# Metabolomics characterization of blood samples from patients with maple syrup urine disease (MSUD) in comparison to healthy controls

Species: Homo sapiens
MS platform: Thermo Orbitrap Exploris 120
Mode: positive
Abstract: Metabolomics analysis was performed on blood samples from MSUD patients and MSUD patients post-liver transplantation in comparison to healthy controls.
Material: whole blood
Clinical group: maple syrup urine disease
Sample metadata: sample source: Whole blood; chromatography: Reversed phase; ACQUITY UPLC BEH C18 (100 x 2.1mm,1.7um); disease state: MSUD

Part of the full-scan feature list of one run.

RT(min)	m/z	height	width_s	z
1.61	714.4772	8.3e6	2	3
1.61	714.9774	7.2e6	2	-
1.61	279.6333	7.1e6	2	2
1.61	779.8839	7.0e6	2	-
1.61	659.9797	6.4e6	2	-
1.61	659.5946	5.6e6	2	-
1.61	714.3938	5.1e6	1	-
1.61	470.7606	4.4e6	1	2
1.61	715.0611	4.4e6	2	-
1.61	779.2471	3.8e6	2	1
1.61	779.9754	3.8e6	2	1
1.61	660.0568	3.5e6	2	-
1.61	952.3001	3.4e6	1	3
1.61	659.5175	2.6e6	1	-
1.61	780.0663	2.1e6	2	1
1.61	857.9719	2.0e6	1	-
1.62	695.1051	1.9e6	2	-
1.62	694.9798	1.8e6	2	-
1.65	195.0877	2.8e7	2	1
1.65	464.2062	8.0e6	2	1
1.65	436.1749	7.5e6	2	1
1.65	446.1956	5.8e6	2	1
1.65	205.0972	5.7e6	1	1
1.65	188.0706	5.7e6	1	-
1.65	520.2326	4.6e6	2	1
1.65	172.0968	3.0e6	1	-
1.65	181.0720	1.8e6	1	-
1.65	434.1956	1.9e7	2	1
1.65	462.1906	8.4e6	2	1
1.65	361.1394	5.5e6	3	1
1.65	247.1441	5.3e6	2	1
1.65	518.2169	3.8e6	2	1
1.65	293.0980	3.7e6	5	1
1.65	308.0911	2.8e6	3	1
1.65	476.2062	2.3e6	2	1
1.65	536.2275	2.1e6	2	1
1.65	236.1677	1.9e6	2	-
1.66	286.2013	5.9e6	2	1
1.66	202.0777	2.9e6	6	-
1.66	502.2219	2.8e6	2	1
1.66	180.0655	2.6e6	2	-
1.66	504.2376	2.8e6	3	1
1.66	448.2112	2.4e6	3	1
1.66	532.2326	2.0e6	3	1
1.67	186.1124	9.0e6	3	1
1.67	212.0917	3.3e6	3	-
1.68	299.1489	6.5e6	3	1
1.68	321.1309	3.7e6	3	1
1.68	165.0758	3.6e6	3	1
1.68	337.1048	1.9e6	3	1
1.69	474.2269	2.5e6	3	1
1.71	261.1268	3.7e6	3	1
1.71	251.1027	3.2e6	3	1
1.74	440.3371	2.5e6	3	1
1.76	315.1340	3.6e6	7	1
1.81	166.0863	2.2e6	4	1
1.81	398.3265	2.1e6	3	1
1.82	424.3423	1.5e7	3	1
1.83	110.0202	1.4e7	2	-
1.84	228.1958	2.7e6	4	1
1.84	111.0204	6.2e6	12	-
1.84	401.3455	3.4e6	3	-
1.86	400.3422	1.3e7	3	-
1.86	110.0202	1.8e7	4	-
1.86	98.5122	1.1e7	8	-
1.87	426.3578	2.8e7	3	1
1.87	113.9639	1.9e6	18	-
1.87	163.1118	2.8e6	4	1
1.87	479.2471	1.9e6	3	2
1.88	89.5069	4.8e6	9	-
1.88	331.2479	1.9e6	7	1
1.89	428.3734	6.8e6	3	1
1.91	158.1540	3.3e6	5	1
1.91	110.0202	1.8e7	4	-
1.93	387.1932	5.8e6	4	1
1.94	110.0202	1.7e7	3	-
1.94	548.3175	3.3e6	6	2
1.94	98.5122	9.3e6	1	-
1.95	432.2505	2.8e6	5	-
1.96	415.2116	2.2e7	5	1
1.96	432.2383	8.3e6	6	1
1.97	460.2695	2.4e7	6	1
1.97	453.1676	2.4e7	7	1
1.97	437.1936	4.8e6	6	1
1.98	380.2561	3.5e6	4	1
1.98	524.3713	2.3e6	16	1
2.00	89.5069	4.5e6	1	-
2.01	195.1016	2.5e6	4	1
2.02	110.0202	2.2e7	2	-
2.02	98.5122	1.1e7	2	-
2.02	141.9587	1.9e6	17	-
2.03	89.5069	5.7e6	5	-
2.03	98.5122	1.1e7	1	-
2.03	111.0204	6.1e6	16	-
2.03	154.9903	3.9e6	18	1
2.03	112.0181	2.5e6	27	-
2.03	110.5219	2.0e6	17	-
2.04	110.0202	2.1e7	5	-
2.04	98.5122	1.1e7	2	-
2.05	182.9851	6.1e6	11	-
